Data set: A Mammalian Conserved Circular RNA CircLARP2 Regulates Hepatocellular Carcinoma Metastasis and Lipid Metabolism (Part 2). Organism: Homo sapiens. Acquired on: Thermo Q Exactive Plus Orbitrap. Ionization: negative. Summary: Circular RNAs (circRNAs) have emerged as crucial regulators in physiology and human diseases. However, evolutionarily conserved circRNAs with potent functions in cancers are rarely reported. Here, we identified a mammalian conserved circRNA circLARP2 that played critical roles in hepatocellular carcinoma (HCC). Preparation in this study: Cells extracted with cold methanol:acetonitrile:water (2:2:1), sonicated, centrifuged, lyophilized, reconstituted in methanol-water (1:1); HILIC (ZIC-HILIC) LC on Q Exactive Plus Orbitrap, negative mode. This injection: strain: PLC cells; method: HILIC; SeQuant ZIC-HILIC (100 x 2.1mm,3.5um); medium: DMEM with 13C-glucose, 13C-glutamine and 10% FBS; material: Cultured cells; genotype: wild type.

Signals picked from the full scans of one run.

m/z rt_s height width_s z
220.846 391 1.6e5 17 -
634.888 391 1.5e5 16 -
353.927 391 1.5e5 18 -
668.841 392 4.1e5 16 -
430.925 392 3.7e5 17 -
346.862 392 2.6e5 17 -
385.939 392 2.4e5 16 -
550.825 392 1.9e5 16 -
102.957 392 6.5e5 8 -
386.862 392 4.2e5 17 -
188.903 392 3.8e5 19 -
528.840 392 2.0e5 15 -
238.932 392 1.0e6 18 -
578.870 392 4.7e5 16 -
223.841 392 3.3e5 18 -
414.850 392 2.5e5 23 -
521.914 392 2.3e5 15 -
376.903 392 2.2e5 16 -
444.891 392 2.1e5 15 -
530.866 392 2.0e5 17 -
512.879 392 1.9e5 17 -
182.900 392 1.9e5 17 -
670.837 392 1.7e5 16 -
510.882 392 6.2e5 16 -
538.869 392 5.2e5 17 -
324.878 392 2.2e5 18 -
384.862 392 2.2e5 17 -
296.890 392 1.8e5 16 -
742.831 392 1.7e5 16 -
374.906 393 6.5e5 17 -
308.916 393 4.1e5 17 -
478.847 393 2.0e5 17 -
555.377 394 2.6e5 2 -
515.309 394 2.2e5 12 -
666.841 394 1.5e5 16 -
620.355 395 2.9e5 4 1
183.856 395 1.6e5 18 -
509.288 395 3.0e5 12 -
688.342 395 1.5e5 4 -
410.860 395 2.3e5 17 -
240.929 396 3.5e5 18 -
373.236 396 2.4e5 2 1
340.940 396 1.8e5 19 -
312.909 396 1.0e6 18 -
402.894 396 9.7e5 17 -
104.954 396 2.7e5 19 -
449.219 396 2.1e5 9 -
368.317 396 1.6e5 1 -
335.907 396 1.5e5 17 -
285.878 397 3.4e5 17 -
282.883 397 1.8e5 16 -
460.853 397 1.7e5 17 -
226.963 397 8.0e5 18 -
656.885 397 7.5e5 16 -
362.938 397 4.0e5 18 -
317.951 397 3.9e5 17 -
498.913 397 2.4e5 17 -
534.861 397 2.4e5 17 -
589.901 397 1.8e5 16 -
714.845 397 2.3e5 15 -
382.235 398 3.2e5 13 -
113.989 398 2.8e5 18 -
392.865 398 2.7e5 17 -
470.881 398 6.0e5 17 -
532.866 398 5.9e5 17 -
724.873 398 4.7e5 16 -
512.298 398 3.5e5 11 -
313.909 398 2.8e5 18 -
792.861 398 2.8e5 15 -
199.931 398 2.7e5 17 -
467.239 398 1.8e5 2 -
352.326 399 2.8e5 2 1
399.251 399 1.6e5 3 -
340.286 399 7.8e5 3 1
342.292 399 3.5e5 2 1
354.333 399 2.4e5 3 -
350.319 399 2.3e5 2 -
365.252 399 1.9e5 2 -
356.339 399 1.8e5 2 -
408.273 400 1.7e5 2 1
535.312 401 3.6e5 3 1
469.331 401 9.5e5 2 1
600.290 401 6.5e5 3 1
481.372 401 5.5e5 2 1
668.277 401 3.2e5 2 1
475.352 401 3.2e5 2 -
564.240 401 3.1e5 2 1
478.361 401 3.0e5 3 -
567.352 401 1.7e5 2 1
736.265 401 1.6e5 3 1
477.358 401 5.5e5 3 -
483.378 401 2.8e5 3 -
499.364 401 8.2e5 3 1
479.364 401 6.8e5 2 1
199.851 401 4.8e5 27 -
386.359 401 2.4e5 2 1
476.355 401 2.3e5 2 -
459.327 401 1.7e5 2 1
473.345 401 1.6e5 3 -
384.352 402 2.2e5 2 -
